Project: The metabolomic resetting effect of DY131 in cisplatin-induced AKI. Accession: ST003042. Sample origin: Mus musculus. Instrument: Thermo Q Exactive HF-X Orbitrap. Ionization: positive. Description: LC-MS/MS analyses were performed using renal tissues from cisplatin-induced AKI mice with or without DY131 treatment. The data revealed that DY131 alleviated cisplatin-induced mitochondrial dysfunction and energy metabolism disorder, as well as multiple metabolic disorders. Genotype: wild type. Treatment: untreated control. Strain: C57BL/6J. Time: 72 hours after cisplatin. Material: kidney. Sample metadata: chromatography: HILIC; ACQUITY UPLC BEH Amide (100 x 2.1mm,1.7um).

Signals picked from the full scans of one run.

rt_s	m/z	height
5	256.3	8.2e4
9	137.0	1.7e5
9	80.0	3.6e4
9	236.1	2.6e4
10	104.1	1.4e5
11	155.1	2.1e4
11	220.2	8.3e3
12	206.1	1.1e4
12	161.1	9.5e3
12	354.3	7.4e3
13	179.1	3.6e4
14	284.2	8.3e3
15	104.1	1.8e5
16	208.2	1.8e5
16	256.3	7.4e4
16	236.1	2.1e4
16	203.0	6.4e3
18	243.1	3.1e5
18	140.1	3.0e5
18	85.1	8.6e4
18	226.2	4.1e4
18	223.1	9.9e3
18	304.2	6.8e3
18	72.1	6.1e3
18	282.2	5.8e3
18	142.1	8.8e4
18	198.1	1.4e4
18	290.1	8.0e3
19	113.0	1.1e5
19	256.3	7.3e4
19	280.1	1.1e4
20	338.3	6.3e3
23	429.4	2.6e5
23	492.3	4.4e4
23	447.4	2.8e4
24	234.0	1.0e5
24	271.1	7.0e4
24	445.4	2.8e4
24	251.1	8.0e3
25	420.0	3.5e5
25	396.1	1.6e5
25	285.1	1.4e5
25	379.1	1.1e5
25	335.0	6.3e4
26	340.1	3.2e5
26	369.3	3.1e5
26	176.1	1.3e5
26	107.0	9.1e4
26	310.0	7.1e4
26	142.1	6.9e4
26	230.1	6.8e4
26	264.1	1.1e4
26	216.0	6.7e3
27	124.1	2.2e5
27	204.0	7.2e4
27	236.1	2.7e4
27	189.1	9.6e3
28	110.1	2.6e5
28	175.1	1.2e5
28	351.0	9.9e4
28	151.1	5.0e4
28	252.1	3.6e4
28	220.1	2.0e4
30	208.2	1.9e5
30	236.1	2.6e4
30	231.1	2.1e4
31	538.2	2.8e5
31	248.1	2.5e5
31	308.0	2.1e5
31	872.8	1.9e5
31	382.0	1.7e5
31	607.4	1.6e5
31	357.1	1.5e5
31	713.5	1.5e5
31	898.8	1.4e5
31	874.8	1.3e5
31	896.8	1.2e5
31	504.1	1.1e5
31	900.8	1.0e5
31	759.2	8.4e4
31	844.7	7.1e4
31	744.6	5.7e4
31	163.1	4.5e4
31	306.0	3.8e4
31	902.8	3.5e4
31	623.4	2.5e4
31	71.1	1.7e4
31	396.2	3.4e5
31	223.1	2.6e5
31	311.2	2.5e5
31	686.6	2.1e5
31	282.0	1.4e5
31	641.5	1.3e5
31	656.5	1.3e5
31	554.2	1.3e5
31	576.5	1.3e5
31	341.3	1.3e5
31	202.0	1.2e5
31	297.1	9.1e4
31	287.1	7.5e4
31	263.1	7.5e4
31	644.5	5.2e4
31	287.2	4.8e4
31	625.5	4.6e4
31	80.0	3.8e4
31	628.5	3.6e4
31	75.1	1.7e4
32	445.4	2.8e5
32	383.3	2.3e5
32	335.0	2.3e5
32	634.6	1.4e5
32	381.3	1.2e5
32	575.5	6.4e4
32	617.5	5.8e4
33	781.5	2.4e5
33	340.2	2.3e5
33	444.4	2.3e5
33	161.1	1.5e5
33	105.1	1.3e5
33	149.1	1.1e5
33	81.1	5.5e4
34	188.1	3.6e5
34	153.1	3.5e5
34	142.1	2.8e5
34	418.2	2.6e5
34	133.1	2.6e5
34	503.3	2.4e5
34	209.2	2.1e5
34	95.1	1.8e5
34	384.1	1.6e5
34	107.1	1.4e5
34	365.2	1.1e5
34	106.1	8.7e4
34	152.1	7.2e4
35	403.2	3.4e5
35	373.1	2.3e5
35	125.1	1.8e5
35	115.0	1.6e5
35	176.1	1.5e5
35	399.3	1.1e5
35	159.1	8.7e4
36	118.1	3.7e5
36	91.1	3.4e5
36	119.1	1.8e5
36	165.9	1.5e5
37	160.1	1.8e5
38	196.1	3.3e5
38	74.1	2.2e5
38	191.1	2.2e5
40	90.0	1.9e5
40	99.0	1.5e5
41	742.5	1.6e5
43	738.5	1.8e5
43	751.5	1.4e5
44	140.1	3.5e5
44	274.3	8.9e4
44	155.1	8.3e4
46	94.1	9.2e4
46	304.3	8.6e4
47	337.3	3.4e5
47	196.1	3.1e5
47	189.1	2.7e5
47	95.1	1.6e5
47	339.3	1.4e5
47	726.5	8.6e4
47	153.1	8.2e4
48	191.1	2.3e5
48	137.1	1.1e5
48	217.2	8.9e4
48	234.1	5.5e4
48	536.2	3.9e4
49	148.0	2.1e5
49	698.6	1.1e5
49	84.1	9.6e4
49	89.1	8.6e4
49	181.1	8.5e4
49	211.2	7.4e4
49	139.1	6.2e4
49	194.2	9.7e4
50	325.2	3.5e5
50	116.1	3.0e5
50	233.1	2.8e5
50	212.2	1.8e5
50	141.1	1.4e5
50	138.1	1.3e5
50	199.1	1.3e5
50	118.1	8.4e4
50	226.2	4.3e4
51	110.1	1.1e5
51	625.5	8.5e4
51	207.2	7.7e4
51	154.1	3.8e4
52	158.1	2.2e5
52	311.2	5.5e4
52	236.1	4.4e4
53	182.1	8.8e4
54	74.1	2.1e5
54	599.5	1.8e5
54	142.1	8.0e4
55	100.1	2.7e5
